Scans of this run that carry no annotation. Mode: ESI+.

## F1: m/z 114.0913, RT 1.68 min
Peak m/z  relative abundance
114.0898  100.0
114.0642  25.7

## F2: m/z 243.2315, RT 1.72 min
Peak m/z  relative abundance
181.1550  100.0
185.0676  77.1
97.1323  21.4

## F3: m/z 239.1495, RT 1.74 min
Peak m/z  relative abundance
239.1465  100.0
223.2065  18.0
147.1183  17.4
120.0814  15.4
134.0891  15.4
95.0857  14.6
221.0796  11.7
141.0538  11.3
199.0564  10.0
171.1364  8.9
123.1168  7.8
195.1248  7.0

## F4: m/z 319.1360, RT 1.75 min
Peak m/z  relative abundance
319.1384  100.0
277.2098  22.4
302.1067  14.6
155.0719  14.4
207.1042  11.4
303.1434  10.5
215.0878  9.9
277.0821  8.8
296.8711  8.7
301.1401  8.7
277.1440  7.0
234.9857  4.5
259.1293  3.6

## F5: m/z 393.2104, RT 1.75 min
Peak m/z  relative abundance
393.2144  100.0
327.1634  16.4
116.0666  14.6
245.1507  11.8
198.9280  11.5
114.1330  10.4
347.1281  8.3
277.0930  8.1
132.0973  7.8
202.0537  7.2
285.1726  6.8
140.0665  6.7
338.1372  6.7
264.0801  6.5

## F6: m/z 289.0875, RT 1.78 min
Peak m/z  relative abundance
289.0868  100.0
178.0707  19.8
228.2346  18.6
169.0401  18.0
136.9316  16.4
287.1922  16.1
287.0389  15.8
135.1145  15.2
161.1717  6.5
284.0052  4.3

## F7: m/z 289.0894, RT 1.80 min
Peak m/z  relative abundance
289.0894  100.0
259.0624  14.8
123.0487  12.0
268.1915  11.6
105.0324  11.2
221.0701  11.0
178.0083  10.8
271.2299  10.2
271.0837  9.1
271.1230  8.5
271.2579  7.9

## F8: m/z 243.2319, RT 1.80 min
Peak m/z  relative abundance
243.2305  100.0
112.0898  25.9
202.9309  25.5
86.0949  25.1
215.0603  24.0
144.1024  22.1
109.0995  16.9
130.0852  15.7
183.1016  11.6

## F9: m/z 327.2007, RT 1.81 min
Peak m/z  relative abundance
327.2046  100.0
285.2780  35.3
216.1065  32.2
167.0170  31.7
171.1217  30.8
177.1656  29.0
266.2585  26.8
245.2296  25.9
322.1431  24.5
311.1467  22.3
325.2676  21.9
196.1291  20.5
249.0752  20.5
257.2467  17.4

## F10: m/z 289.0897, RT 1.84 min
Peak m/z  relative abundance
289.0916  100.0
285.1700  15.4
210.1929  13.0
227.1948  10.1
249.0438  9.2
271.0544  7.9
231.0938  7.6
147.0419  7.4
269.2529  7.3
258.0199  6.4
287.1127  3.5
223.1001  3.2

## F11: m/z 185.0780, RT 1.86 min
Peak m/z  relative abundance
185.0762  100.0
167.1026  47.7
97.9658  25.8
170.0659  24.7
154.0587  24.0
126.0631  21.2
116.0007  19.1
178.9835  17.0
117.9918  10.2
180.0178  5.3

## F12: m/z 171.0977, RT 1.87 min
Peak m/z  relative abundance
171.1019  100.0
171.0644  21.5
171.4982  5.5

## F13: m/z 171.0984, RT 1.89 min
Peak m/z  relative abundance
171.0977  100.0
111.1158  17.0

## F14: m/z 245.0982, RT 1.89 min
Peak m/z  relative abundance
245.1008  100.0
143.1028  15.5
185.0734  14.3
218.0427  9.4
210.1600  9.1
185.0403  8.6
200.1272  6.2
219.0141  4.1

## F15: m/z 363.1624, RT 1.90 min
Peak m/z  relative abundance
363.1607  100.0
166.1113  29.7
250.0830  24.2
305.1417  22.7
205.0983  21.9
246.0616  21.6
303.1423  19.3
175.1098  18.6
196.0916  17.5
263.1489  16.4
319.1609  15.2
281.1134  14.9
299.1297  14.1
251.0800  13.0

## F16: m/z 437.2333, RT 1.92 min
Peak m/z  relative abundance
437.2379  100.0
175.0444  10.4
398.0743  7.7
171.1104  7.4
418.1286  6.7
336.0946  6.5
370.2036  6.4
396.1940  6.3
316.1080  6.1
352.1882  5.7
185.0258  5.5
143.9477  3.8
325.2078  1.7
328.1560  1.3

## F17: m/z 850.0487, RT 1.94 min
Peak m/z  relative abundance
808.0009  100.0
850.0474  35.7
809.0143  14.1
675.9780  13.9
583.9656  6.3
655.9769  5.6
695.9952  5.6
543.9651  5.2
529.5216  5.1
320.9144  4.3
563.9879  4.2
258.9700  3.9
276.9723  3.7
431.9484  3.6

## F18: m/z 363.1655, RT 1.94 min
Peak m/z  relative abundance
303.1389  100.0
363.1620  84.2
347.3076  20.3
299.1477  16.0
185.1091  15.8
263.8837  14.1
305.1486  14.1
167.0702  13.0
181.0671  12.0
304.1390  10.1
130.0775  9.2
291.0861  8.3
248.1431  7.1
361.1483  7.1

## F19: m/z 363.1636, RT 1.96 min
Peak m/z  relative abundance
363.1670  100.0
303.1484  57.9
223.1270  17.8
170.0585  12.9
148.0936  12.7
118.0819  12.3
261.1199  12.0
342.1702  11.4
337.1572  9.7
291.0667  9.5
304.1416  9.1
305.1580  8.9
272.1192  7.8
273.1465  7.8

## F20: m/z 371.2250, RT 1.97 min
Peak m/z  relative abundance
89.0616  100.0
171.0989  99.2
133.0865  91.5
239.2319  63.1
284.9796  62.3
327.1981  60.0
178.1139  50.8
267.0264  50.8
177.1107  50.0
223.0875  49.2
134.0881  44.6
283.1775  43.8
199.0397  41.6
352.1355  40.8

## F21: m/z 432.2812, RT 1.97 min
Peak m/z  relative abundance
415.2500  100.0
416.2469  70.4
246.1404  49.3
298.2126  40.4
133.0822  33.6
136.0726  30.5
135.0826  24.2
417.2652  23.8
371.2215  22.4
251.1546  21.5
333.0663  21.1
319.1009  18.4
430.2615  17.5
177.0915  17.0

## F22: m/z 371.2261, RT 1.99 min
Peak m/z  relative abundance
371.2235  100.0
177.1129  23.8
297.1618  18.6
369.2129  11.0
223.0865  10.5
220.0952  10.3
347.1825  9.0
100.0731  8.7
171.1017  8.7
185.0734  8.7
313.1538  7.2
331.2130  7.2
239.1534  6.3

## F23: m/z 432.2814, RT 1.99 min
Peak m/z  relative abundance
415.2480  100.0
432.2785  54.8
246.1536  33.6
177.1142  29.3
223.0682  28.7
169.0761  28.4
430.2579  27.2
416.2581  23.2
265.1638  22.9
221.1422  20.9
100.1106  20.3
232.1477  19.1
409.1341  18.6
225.1106  18.0

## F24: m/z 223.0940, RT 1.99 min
Peak m/z  relative abundance
223.0909  100.0
159.9594  34.4
178.0454  25.1
156.0795  18.9

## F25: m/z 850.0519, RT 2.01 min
Peak m/z  relative abundance
808.0013  100.0
850.0501  60.3
809.0023  29.9
675.9819  15.0
299.9244  12.6
810.0072  11.9
227.9254  7.8
236.9726  6.6
247.9324  6.2
627.9844  6.1
583.9870  5.9
543.9655  5.6
161.0264  5.3
300.9214  5.3

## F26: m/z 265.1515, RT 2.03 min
Peak m/z  relative abundance
265.1503  100.0
120.0823  75.9
166.0880  25.5
121.1014  22.8
177.1030  18.5
157.0964  16.6
104.1039  13.9
121.0827  12.6
95.0846  4.6

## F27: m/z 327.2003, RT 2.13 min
Peak m/z  relative abundance
327.1971  100.0
133.0873  42.0
89.0600  27.7
221.1440  25.2
177.1055  21.6
283.1693  18.6
265.1295  16.1
325.1485  12.6
251.2615  11.8
303.1421  11.6
321.0319  11.3
267.2552  10.9
253.1510  10.8
173.0918  10.4

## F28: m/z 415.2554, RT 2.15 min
Peak m/z  relative abundance
133.0835  100.0
177.1070  64.9
371.2298  51.2
221.1315  30.5
413.2363  25.4
395.1907  23.3
398.2016  21.9
286.1733  21.1
89.0587  20.8
185.0927  20.8
315.1602  20.8
266.1621  19.3
245.0651  18.3
178.1037  16.5

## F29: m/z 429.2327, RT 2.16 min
Peak m/z  relative abundance
415.2599  100.0
246.1469  58.7
298.2132  51.2
185.1227  40.5
177.1107  35.1
171.0980  24.2
283.1165  22.6
157.1325  21.6
229.1126  19.7
429.2381  19.2
86.0901  18.4
249.1165  17.7
239.1651  17.1
103.0418  16.6

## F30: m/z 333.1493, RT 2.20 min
Peak m/z  relative abundance
333.1505  100.0
167.0697  38.1
137.0586  32.1
201.1372  22.6
89.0519  20.9
188.0697  20.9
210.0807  16.9
205.1607  16.4
173.1301  16.2
287.1058  16.2
265.0698  15.9
331.1689  15.9
93.0433  14.4
195.0654  14.2

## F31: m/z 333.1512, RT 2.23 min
Peak m/z  relative abundance
333.1502  100.0
188.0695  37.9
246.9437  22.1
149.0583  21.8
104.0508  19.7
315.1198  19.5
234.0136  18.2
227.0966  15.8
182.1267  15.0
192.1161  14.7
331.2316  14.7
269.0857  14.2
243.1394  14.0
219.2112  13.2

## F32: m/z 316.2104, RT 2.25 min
Peak m/z  relative abundance
316.2127  100.0
102.0924  66.6
149.0597  44.0
194.0586  41.4
209.0832  32.0
182.0562  19.1
281.0979  16.0
167.0734  15.3
197.0819  15.1
210.0872  13.9
220.0674  13.9
236.0496  13.6
178.0635  12.5
223.0982  12.5

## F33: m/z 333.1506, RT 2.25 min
Peak m/z  relative abundance
333.1519  100.0
188.0703  42.2
173.1248  15.9
205.0969  14.9
201.1254  10.6
225.0965  8.7
313.2772  8.7
316.1633  8.4
315.1229  7.6
283.1118  7.5
167.0817  6.7
120.0845  6.4
141.1080  5.9
272.1631  5.3

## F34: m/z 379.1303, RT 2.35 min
Peak m/z  relative abundance
377.1423  100.0
319.1362  27.7
110.1002  5.9
209.1165  5.6
131.0716  5.3
311.2099  4.2
294.1874  4.1
261.1570  4.0
278.0901  3.9
293.1081  3.9
309.1052  3.9
116.0674  3.7
360.2026  3.7
329.1921  3.3

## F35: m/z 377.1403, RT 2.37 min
Peak m/z  relative abundance
164.1100  100.0
333.1786  88.7
343.1930  80.4
358.1933  68.1
362.3495  68.1
269.1688  66.0
355.2157  64.0
261.1360  62.9
166.0356  59.8
311.1796  54.7
191.0530  53.6
304.1402  47.4
356.2000  43.3
133.0713  42.3

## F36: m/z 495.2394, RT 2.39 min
Peak m/z  relative abundance
495.2388  100.0
437.2399  8.1
279.1797  4.2
257.1478  3.8
435.2162  3.5
242.1519  3.1
315.0828  3.0
343.1729  3.0
164.9208  2.8
438.1621  2.8
406.2065  2.7
165.9253  2.6
439.2686  2.6
436.2133  2.1

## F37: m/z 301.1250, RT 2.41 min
Peak m/z  relative abundance
301.1219  100.0
98.9773  10.6
285.1362  9.2
95.0843  8.5
283.1467  7.5
179.1337  7.1
161.0950  6.5
237.2151  6.1
279.1171  6.1
99.0453  5.4
110.0700  5.2
265.1423  4.9
258.2524  4.6
159.0899  4.1

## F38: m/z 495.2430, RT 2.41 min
Peak m/z  relative abundance
495.2423  100.0
435.2224  22.5
437.2375  18.7
438.2442  6.6
265.1414  6.1
283.1454  5.8
326.1456  5.8
437.1069  5.7
103.0354  5.5
261.1634  5.2
283.0230  5.1
251.0907  4.8
383.2147  4.7
250.1222  4.6

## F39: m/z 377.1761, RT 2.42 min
Peak m/z  relative abundance
377.1801  100.0
251.1013  12.8
191.0716  12.3
375.1425  11.8
249.1015  11.1
286.1605  10.8
349.1650  9.9
133.0934  8.7
225.0926  8.4
207.1372  7.2
263.1390  7.2
357.2134  7.2
197.0581  6.8
311.1860  5.6

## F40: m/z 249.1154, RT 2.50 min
Peak m/z  relative abundance
249.1173  100.0
164.9886  17.1
161.0649  15.3
169.0039  14.1
139.0519  12.8
146.0785  12.8
161.0983  12.8
201.1214  12.6
172.0479  12.4
169.0986  12.0
193.0601  8.9
194.0692  8.3
157.0579  8.1
187.0273  4.5

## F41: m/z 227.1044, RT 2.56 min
Peak m/z  relative abundance
227.1006  100.0
218.1016  16.8
140.9987  16.2
153.0916  13.0
209.0810  11.7
145.0195  10.6
171.0287  10.6
209.9850  10.4
211.1014  10.2
181.9366  7.6
209.1885  6.7
149.1260  6.5

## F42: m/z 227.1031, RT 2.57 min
Peak m/z  relative abundance
227.1050  100.0
127.0752  27.7
191.1823  21.4
205.0862  19.7
163.0241  18.4
163.9462  17.9
209.1512  16.6
161.0621  15.6
219.0831  14.9
175.1362  12.8
143.0003  10.3
209.0782  2.8

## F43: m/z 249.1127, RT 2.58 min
Peak m/z  relative abundance
187.0792  100.0
205.0880  81.8
189.0928  73.6
111.0820  72.7
164.0587  59.5
203.1246  57.9
157.0799  54.6
185.1101  52.9
159.0830  51.2
177.0831  49.6
207.0515  47.1
222.0764  47.1
245.1084  45.5
247.1216  45.5

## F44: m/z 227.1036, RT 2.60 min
Peak m/z  relative abundance
152.0586  100.0
199.1720  98.6
109.1000  93.5
119.9796  87.0
209.1541  77.9
109.0614  75.3
208.1041  75.3
202.9846  74.0
227.1071  72.7
127.0731  71.4
173.1317  66.2
135.1124  59.7
189.0463  48.0

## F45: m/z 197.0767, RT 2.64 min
Peak m/z  relative abundance
197.0748  100.0
179.0820  13.3
158.0020  11.8
95.0834  11.5
137.0511  8.6
167.0671  8.6
191.0173  7.8
177.1435  7.1

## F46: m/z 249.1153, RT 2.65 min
Peak m/z  relative abundance
249.1165  100.0
227.1086  52.7
171.0785  28.9
205.0858  21.7
233.0718  19.7
189.0521  18.2
245.1052  17.4
207.0590  17.1
175.1127  14.8
213.1111  14.3
129.1005  13.0
204.0789  13.0
206.0926  12.8
115.0375  11.3

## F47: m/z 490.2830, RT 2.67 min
Peak m/z  relative abundance
490.2848  100.0
473.2534  65.6
235.1196  27.5
133.0846  27.4
474.2688  25.6
177.1112  23.7
134.0901  13.8
367.2062  13.3
147.0650  11.4
415.2560  9.8
104.0417  9.2
305.0924  8.4
354.1874  8.4
89.0590  8.0

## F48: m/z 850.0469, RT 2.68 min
Peak m/z  relative abundance
807.9963  100.0
850.0400  49.0
245.9332  14.9
675.9752  12.5
809.0042  12.4
563.9798  6.8
451.9453  5.3
411.9330  5.0
583.9631  4.9
299.9201  4.7
494.0328  4.6
391.9264  4.5
137.0633  4.2
655.9841  4.1

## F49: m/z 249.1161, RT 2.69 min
Peak m/z  relative abundance
249.1138  100.0
227.1063  14.9
159.0813  13.3
205.0913  11.2
207.0548  6.2
188.0798  5.6
215.0630  5.6
216.0754  4.4
147.0719  4.3
203.0686  4.0
187.0682  3.7
244.1273  3.5
231.1014  3.4
193.0742  3.1

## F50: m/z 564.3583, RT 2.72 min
Peak m/z  relative abundance
547.3273  100.0
133.0840  36.5
177.1075  32.5
548.3300  22.2
89.0605  20.4
503.2990  11.2
221.1316  8.1
415.2411  6.2
459.2752  6.2
562.2545  5.5
239.1529  5.2
271.1287  5.0
327.2040  4.5
279.1231  4.4

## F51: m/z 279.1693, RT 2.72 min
Peak m/z  relative abundance
120.0766  100.0
167.0842  55.4
86.0987  48.6
211.0699  48.6
232.1180  46.0
207.1730  43.9
223.1468  43.9
227.0987  40.6
262.1169  37.8
120.0613  35.8
171.0840  35.8
219.1356  35.8
189.0404  35.1
245.8900  33.8

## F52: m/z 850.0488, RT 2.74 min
Peak m/z  relative abundance
808.0087  100.0
675.9680  11.6
563.9644  11.5
809.0126  9.9
676.0212  9.1
359.9344  8.6
431.9375  7.1
369.9743  6.9
315.0771  6.3
234.9631  6.2
248.9088  6.2
319.9421  6.1
339.9231  5.9
387.2656  5.8

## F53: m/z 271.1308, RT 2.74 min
Peak m/z  relative abundance
229.2121  100.0
97.0780  33.3
95.0850  29.8
199.1590  23.1
211.2019  22.7
207.0590  21.3
255.2287  20.9
101.0561  20.6
112.0780  19.5
259.0910  17.7
230.2169  17.4
233.0715  17.0
187.0241  15.6
248.0857  14.2

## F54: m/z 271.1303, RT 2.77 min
Peak m/z  relative abundance
271.1277  100.0
233.0702  75.4
251.0803  35.1
249.1201  31.8
205.0876  29.6
229.2176  27.2
227.0953  26.5
219.0806  20.8
250.1153  16.2
218.0975  15.6
233.2269  14.7
260.0872  14.7
103.0755  14.5
187.0247  14.5

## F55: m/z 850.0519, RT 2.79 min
Peak m/z  relative abundance
808.0016  100.0
850.0478  37.2
809.0049  22.5
675.9795  20.7
563.9567  9.5
809.9938  7.6
523.9581  7.0
696.0094  6.8
227.9285  6.7
583.9609  5.9
460.9790  5.7
565.9657  5.1
298.9126  4.7
646.9861  4.7

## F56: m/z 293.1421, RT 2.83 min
Peak m/z  relative abundance
293.1446  100.0
189.0405  53.7
126.0463  25.3
227.1034  25.3
122.0309  24.1
251.0798  22.8
258.1751  22.5
277.0979  22.2
171.0954  21.3
233.0622  21.0
205.0080  20.7
89.0577  19.8
132.0993  17.6
254.0181  17.0

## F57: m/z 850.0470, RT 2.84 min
Peak m/z  relative abundance
807.9967  100.0
850.0396  28.1
809.0031  15.3
675.9819  12.9
583.9666  8.9
563.9748  7.0
318.9245  6.9
543.9575  6.6
523.9537  5.8
451.9615  5.7
606.6523  5.0
431.9500  4.9
371.1281  4.8
367.2168  4.7

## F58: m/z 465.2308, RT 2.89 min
Peak m/z  relative abundance
465.2286  100.0
201.0930  12.9
421.0421  12.9
154.1320  12.6
213.0956  12.6
272.0789  12.6
338.1912  12.4
173.0876  12.0
279.1235  12.0
402.2393  12.0
405.2096  12.0
401.2493  11.7
257.0942  11.5
403.0761  11.5

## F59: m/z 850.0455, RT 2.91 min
Peak m/z  relative abundance
808.0043  100.0
809.0040  14.4
675.9835  9.4
299.9192  6.5
523.9762  6.2
543.9697  6.0
431.9396  5.5
155.0959  5.1
247.9375  4.9
307.9978  4.7
655.9785  4.7
248.9174  4.6
175.9851  4.4
184.9628  4.1

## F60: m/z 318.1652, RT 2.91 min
Peak m/z  relative abundance
133.0837  100.0
177.1117  73.7
89.0603  67.5
318.1627  55.6
87.0477  32.6
277.2136  23.1
301.1576  21.2
134.0891  19.7
316.2258  16.0
307.6825  13.9
283.1692  12.4
169.0475  12.2
291.1198  12.0
299.1443  12.0

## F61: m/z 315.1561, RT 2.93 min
Peak m/z  relative abundance
315.1535  100.0
133.0870  51.8
149.0548  36.5
233.0649  35.7
89.0594  35.0
277.0970  34.2
213.0061  26.8
177.1130  26.6
166.0939  25.2
194.9975  19.3
221.1386  19.3
210.1198  15.7
251.0889  14.7
189.0542  13.9

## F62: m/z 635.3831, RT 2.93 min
Peak m/z  relative abundance
635.3762  100.0
133.0876  39.8
177.1136  21.1
89.0594  15.9
265.1652  10.5
529.3024  8.5
459.2616  8.1
441.2636  7.5
221.1361  7.3
281.1578  6.5
179.1390  6.4
503.3115  6.4
175.0970  6.1
547.3243  6.0

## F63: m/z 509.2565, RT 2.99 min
Peak m/z  relative abundance
509.2602  100.0
267.1614  52.9
181.0435  25.3
507.2487  16.7
263.1192  14.1
337.1689  13.7
147.1172  13.6
267.0553  13.6
203.0956  12.9
170.1302  12.2
333.1360  11.9
253.1637  11.7
335.1518  11.2
181.1192  10.8

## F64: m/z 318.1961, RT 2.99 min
Peak m/z  relative abundance
133.0856  100.0
177.1099  51.8
89.0593  41.0
221.1382  14.3
178.1160  13.2
134.0919  11.5
131.0697  11.3
155.1000  10.2
90.0606  8.1
283.1679  8.0
195.1218  7.9
196.0634  7.1
301.1592  6.7
164.1056  6.3

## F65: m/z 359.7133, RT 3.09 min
Peak m/z  relative abundance
133.0853  100.0
89.0610  66.3
177.1090  36.3
227.1770  27.2
277.0969  20.8
175.1051  16.6
233.0693  16.4
199.1809  16.3
337.1626  15.2
131.0691  15.1
103.0398  14.7
141.0887  14.2
207.0507  14.2
298.1631  12.8

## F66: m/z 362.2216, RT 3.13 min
Peak m/z  relative abundance
133.0858  100.0
177.1116  52.6
89.0598  37.1
195.1197  13.6
155.0983  13.5
221.1378  10.5
134.0929  7.0
309.1963  7.0
327.2132  6.1
87.0498  5.8
175.0961  5.3
190.1169  4.2
253.0810  4.1
283.1840  3.6

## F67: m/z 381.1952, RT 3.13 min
Peak m/z  relative abundance
133.0850  100.0
89.0602  91.4
177.1102  58.6
311.1867  43.3
277.1037  41.7
362.2162  34.2
134.0885  31.9
248.1286  30.0
189.0431  28.6
103.0424  25.3
135.0821  24.7
379.1811  23.1
121.0785  22.5
296.9377  22.5

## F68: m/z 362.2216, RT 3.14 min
Peak m/z  relative abundance
133.0862  100.0
89.0612  73.4
177.1123  71.1
283.1704  11.6
221.1436  10.9
134.0889  9.4
178.1199  6.8
265.1571  5.6
309.1894  5.3
155.0977  5.1
90.0645  5.0
219.1235  4.6
131.0684  4.3
327.2129  4.1

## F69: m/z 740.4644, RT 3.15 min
Peak m/z  relative abundance
740.4706  100.0
133.0873  25.2
177.1144  13.0
723.4305  10.6
115.0737  9.0
724.4412  6.2
185.1384  5.9
331.1146  5.6
355.2342  5.4
153.0883  5.3
135.1198  5.2
443.2752  5.0
129.0712  4.9
501.2230  4.8

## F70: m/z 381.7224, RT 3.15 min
Peak m/z  relative abundance
133.0863  100.0
177.1142  81.9
89.0593  75.8
283.1665  31.9
221.1363  30.2
305.1657  26.0
117.0901  19.8
144.0797  18.5
311.1870  18.3
345.1387  18.1
183.0857  17.6
321.1765  16.7
188.1035  16.5
207.0531  16.3

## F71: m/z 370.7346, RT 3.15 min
Peak m/z  relative abundance
89.0608  100.0
133.0853  75.4
177.1119  48.3
103.0396  28.1
147.0667  27.2
119.0680  20.3
195.1289  20.0
148.0721  17.8
239.1477  16.8
211.1836  15.5
191.0918  15.3
344.2324  15.3
178.1145  15.0
164.1105  14.9

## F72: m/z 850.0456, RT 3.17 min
Peak m/z  relative abundance
808.0032  100.0
850.0514  38.3
675.9739  14.9
809.0061  8.6
655.9697  8.4
677.9583  5.5
266.9212  5.3
431.9453  5.2
339.9348  4.9
560.1510  4.8
246.9174  4.5
227.9250  4.4
265.1389  3.9
273.1578  3.9

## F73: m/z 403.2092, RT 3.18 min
Peak m/z  relative abundance
133.0839  100.0
177.1102  35.4
218.0955  22.0
327.1985  20.6
383.2618  18.6
191.9377  17.4
395.2272  17.4
384.2240  16.7
233.0665  15.0
261.1251  15.0
153.0215  14.3
173.1254  14.3
396.7277  14.3
369.2663  13.3

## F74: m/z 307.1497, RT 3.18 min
Peak m/z  relative abundance
291.1331  100.0
289.1894  21.5
103.0425  19.9
123.0786  19.2
292.1749  18.6
209.1501  18.1
108.0441  15.2
249.1448  14.6
253.2505  14.6
305.0986  14.4
251.1876  14.1
259.0909  14.1
266.1408  13.8
303.1737  13.8

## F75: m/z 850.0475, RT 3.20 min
Peak m/z  relative abundance
808.0012  100.0
850.0453  32.8
809.0181  15.1
675.9668  8.6
675.9938  8.4
808.9795  7.0
451.9529  6.9
543.9603  6.9
248.9120  6.5
563.9743  5.5
185.0925  5.0
319.1968  4.9
471.9614  4.9
810.0196  4.9

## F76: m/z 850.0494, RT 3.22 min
Peak m/z  relative abundance
808.0015  100.0
850.0470  44.9
809.0082  28.4
675.9898  20.4
847.4567  18.3
848.4431  10.6
451.9525  9.3
656.9934  6.7
695.9949  6.0
523.9572  5.6
743.4072  5.4
96.0399  5.3
330.1656  5.2
421.2360  5.2

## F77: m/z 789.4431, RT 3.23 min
Peak m/z  relative abundance
789.4358  100.0
245.1545  87.0
787.3642  43.2
196.0970  42.6
237.1284  42.6
195.1134  40.8
125.0295  40.3
167.1067  37.9
337.1369  37.9
553.3184  37.9
331.1299  37.3
201.1138  36.7
501.2144  36.7
539.3528  34.9

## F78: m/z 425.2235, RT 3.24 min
Peak m/z  relative abundance
133.0891  100.0
177.1124  83.9
89.0616  33.7
103.0437  28.4
221.1392  26.8
283.1764  20.0
152.0748  19.5
196.0859  19.5
90.0624  19.2
243.1127  17.6
163.1074  17.4
326.0948  17.4
251.1056  16.8
251.1335  16.8

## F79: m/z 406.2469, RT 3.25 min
Peak m/z  relative abundance
133.0851  100.0
89.0588  53.8
177.1130  51.2
221.1402  14.9
131.0706  11.0
353.2201  8.8
243.1493  8.6
406.2475  7.7
155.0995  7.0
199.1375  6.8
168.1066  6.6
281.0309  6.1
212.1177  6.0
265.1648  6.0

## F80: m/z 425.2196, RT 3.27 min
Peak m/z  relative abundance
133.0858  100.0
177.1120  80.6
89.0610  53.1
103.0414  34.4
199.0997  31.4
283.1733  25.6
143.0909  24.3
178.1102  20.6
311.1358  19.7
243.1538  18.4
221.1494  17.2
275.1026  17.0
327.1801  17.0
223.1351  16.7

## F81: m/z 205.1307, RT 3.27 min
Peak m/z  relative abundance
205.1306  100.0
178.1219  28.0

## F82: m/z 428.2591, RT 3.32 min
Peak m/z  relative abundance
89.0608  100.0
133.0852  74.0
221.1415  43.1
243.1604  43.1
177.1099  35.0
293.1976  30.5
123.0527  28.9
275.1966  28.9
383.1380  26.8
266.1711  26.0
155.1002  25.6
370.1982  25.6
249.1040  24.4
231.1021  23.2

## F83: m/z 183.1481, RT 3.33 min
Peak m/z  relative abundance
183.1466  100.0
156.1405  89.3
159.9698  62.4
179.1123  34.2
122.1005  23.5
137.0949  22.1
142.9612  20.5
161.0938  17.8
131.9765  16.1
97.9904  7.4

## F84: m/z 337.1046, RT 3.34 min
Peak m/z  relative abundance
317.1689  100.0
211.1433  91.3
312.2109  91.3
229.1414  65.2
195.1186  64.1
268.1592  60.9
217.0885  56.5
277.0854  54.3
315.0813  53.3
125.0995  52.2
235.0892  52.2
293.1831  52.2
195.1400  50.0
183.1014  45.7

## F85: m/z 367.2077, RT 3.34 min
Peak m/z  relative abundance
367.2078  100.0
309.1669  25.8
251.1315  15.4
252.1418  13.0
270.2458  13.0
291.1512  12.8
177.1134  12.7
365.1978  12.0
233.1197  11.3
211.0950  10.8
86.0981  10.7
153.1144  10.0
333.2249  9.6
147.0650  9.3

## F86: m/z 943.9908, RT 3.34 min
Peak m/z  relative abundance
943.9859  100.0
464.1890  14.9
257.1393  14.1
275.1841  13.2
107.0520  13.0
222.1204  12.7
419.2156  12.2
183.0996  11.2
488.1863  10.9
612.0455  10.7
157.0978  10.4
375.2112  10.2
621.2477  9.9
545.9548  9.6

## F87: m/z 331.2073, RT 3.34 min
Peak m/z  relative abundance
331.2032  100.0
329.1932  39.5
261.1055  24.5
149.0555  23.7
275.8334  23.2
129.0558  20.3
271.1606  15.3
177.1295  15.0
291.2280  14.2
243.1093  13.2
275.1979  13.2
295.1832  13.2
315.1738  13.2
311.2545  11.6

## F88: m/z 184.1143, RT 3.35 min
Peak m/z  relative abundance
184.1123  100.0
161.0962  70.6
93.0354  11.6
177.9749  10.4
155.0448  10.2
156.1375  10.2
131.9775  8.6
179.1121  8.6
142.9566  7.4
113.9642  6.5
170.0606  6.0
162.1095  3.4
159.9755  2.1

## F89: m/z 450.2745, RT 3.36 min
Peak m/z  relative abundance
133.0831  100.0
177.1132  98.9
134.0885  67.8
89.0597  63.2
146.0980  39.2
283.1765  38.9
369.2125  38.9
239.1576  36.0
235.1211  35.7
250.0807  34.6
371.2243  27.9
384.2362  27.2
247.0945  26.9
321.1744  26.5

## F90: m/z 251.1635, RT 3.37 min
Peak m/z  relative abundance
161.0832  100.0
249.2176  82.9
131.0828  59.7
175.1359  54.9
223.0049  50.0
211.0919  45.1
247.0897  42.7
123.0360  29.3

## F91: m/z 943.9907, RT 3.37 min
Peak m/z  relative abundance
943.9875  100.0
423.0739  12.8
413.1120  10.7
337.1815  10.6
339.1261  9.8
923.1757  8.8
390.1147  8.5
551.2289  8.0
429.0304  7.9
309.1686  7.7
177.1289  7.3
159.1256  7.2
291.1507  7.2
133.0809  6.7

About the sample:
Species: Homo sapiens
Instrument: maXis
Preparation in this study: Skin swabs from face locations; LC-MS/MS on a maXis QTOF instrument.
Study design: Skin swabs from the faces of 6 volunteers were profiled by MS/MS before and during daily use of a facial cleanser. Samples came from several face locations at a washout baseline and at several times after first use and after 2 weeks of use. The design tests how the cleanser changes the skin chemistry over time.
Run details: material: facial skin swab; time: day 14, 4 hours after use; treatment: Colgate facial cleanser
Project: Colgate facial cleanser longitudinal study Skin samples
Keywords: Facial cleanser, skin, temporal
